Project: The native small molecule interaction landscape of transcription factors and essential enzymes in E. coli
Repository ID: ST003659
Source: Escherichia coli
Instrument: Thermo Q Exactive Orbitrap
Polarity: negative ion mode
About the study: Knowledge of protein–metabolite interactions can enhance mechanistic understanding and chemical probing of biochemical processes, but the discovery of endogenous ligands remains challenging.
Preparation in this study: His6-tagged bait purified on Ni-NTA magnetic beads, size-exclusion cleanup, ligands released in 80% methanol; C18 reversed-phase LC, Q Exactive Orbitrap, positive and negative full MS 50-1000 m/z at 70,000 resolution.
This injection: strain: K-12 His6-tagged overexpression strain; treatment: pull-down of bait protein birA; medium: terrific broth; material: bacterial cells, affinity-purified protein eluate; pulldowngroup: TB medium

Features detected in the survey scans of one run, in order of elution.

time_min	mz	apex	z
9.01	551.343	1.1e5	-
9.01	746.462	1.1e5	-
9.01	477.289	1.0e5	-
9.01	231.050	7.9e4	-
9.03	613.289	1.2e5	-
9.03	153.018	1.2e5	-
9.03	401.181	1.1e5	-
9.03	195.102	1.1e5	-
9.03	231.123	1.1e5	-
9.03	575.248	1.0e5	-
9.03	425.231	8.9e4	-
9.03	257.066	8.4e4	-
9.05	123.007	1.0e5	-
9.09	180.066	1.1e5	-
9.09	281.248	1.0e5	-
9.13	503.226	1.0e5	-
9.13	151.042	9.8e4	-
9.13	180.988	8.3e4	-
9.17	281.103	1.1e5	-
9.17	110.023	1.1e5	-
9.17	172.097	9.0e4	-
9.19	271.155	1.2e5	-
9.19	439.246	1.2e5	-
9.19	203.055	1.1e5	-
9.19	470.260	9.4e4	-
9.19	154.013	9.0e4	-
9.19	268.155	8.6e4	-
9.21	339.144	9.6e4	-
9.27	341.124	1.1e5	-
9.27	246.106	1.0e5	-
9.27	229.144	9.8e4	-
9.27	611.310	9.3e4	-
9.27	528.247	9.1e4	-
9.27	150.055	9.1e4	-
9.28	275.150	1.2e5	-
9.28	274.137	1.1e5	-
9.28	136.942	1.0e5	-
9.28	447.260	9.1e4	-
9.28	746.462	8.6e4	-
9.28	372.294	8.5e4	-
9.30	325.129	9.7e4	-
9.30	425.231	8.5e4	-
9.30	526.270	8.4e4	-
9.32	180.065	1.2e5	-
9.32	387.166	1.1e5	-
9.32	339.290	1.1e5	-
9.32	227.165	1.1e5	-
9.32	117.018	1.0e5	-
9.32	415.197	9.2e4	-
9.34	163.075	1.0e5	-
9.38	369.241	9.5e4	-
9.38	326.046	9.4e4	-
9.38	169.069	8.9e4	-
9.44	169.016	9.8e4	-
9.44	154.050	8.1e4	-
9.48	242.176	1.2e5	-
9.50	244.119	1.1e5	-
9.50	207.138	1.0e5	-
9.50	315.181	9.3e4	-
9.50	343.158	8.1e4	-
9.52	196.024	1.2e5	-
9.52	511.276	1.1e5	-
9.52	327.108	1.1e5	-
9.52	243.051	8.8e4	-
9.54	675.326	1.1e5	-
9.54	183.011	1.1e5	-
9.54	821.458	1.1e5	-
9.54	122.023	1.1e5	-
9.54	125.899	1.1e5	-
9.54	462.295	1.0e5	-
9.54	199.133	9.0e4	-
9.54	297.170	8.6e4	-
9.57	151.042	1.0e5	-
9.57	172.097	1.0e5	-
9.57	158.081	9.6e4	-
9.59	179.045	9.0e4	-
9.61	136.941	9.5e4	-
9.61	1215.755	9.4e4	-
9.61	139.006	8.2e4	-
9.63	179.070	1.1e5	-
9.63	227.165	1.1e5	-
9.63	402.006	1.1e5	-
9.63	665.298	1.0e5	-
9.63	246.106	9.5e4	-
9.63	137.009	9.3e4	-
9.63	587.255	9.0e4	-
9.63	165.018	8.1e4	-
9.65	205.046	1.1e5	-
9.65	372.293	1.0e5	-
9.65	169.013	8.9e4	-
9.65	229.144	8.7e4	-
9.65	197.045	7.9e4	-
9.67	257.066	1.2e5	-
9.67	231.175	1.0e5	-
9.67	271.013	8.8e4	-
9.71	305.124	8.2e4	-
9.71	144.073	7.9e4	-
9.75	297.170	8.4e4	-
9.77	143.047	1.1e5	-
9.77	415.197	7.6e4	-
9.79	169.069	9.0e4	-
9.81	198.113	1.2e5	-
9.81	343.158	1.0e5	-
9.81	279.163	9.3e4	-
9.84	149.002	1.1e5	-
9.88	717.569	8.9e4	-
9.90	369.155	8.7e4	-
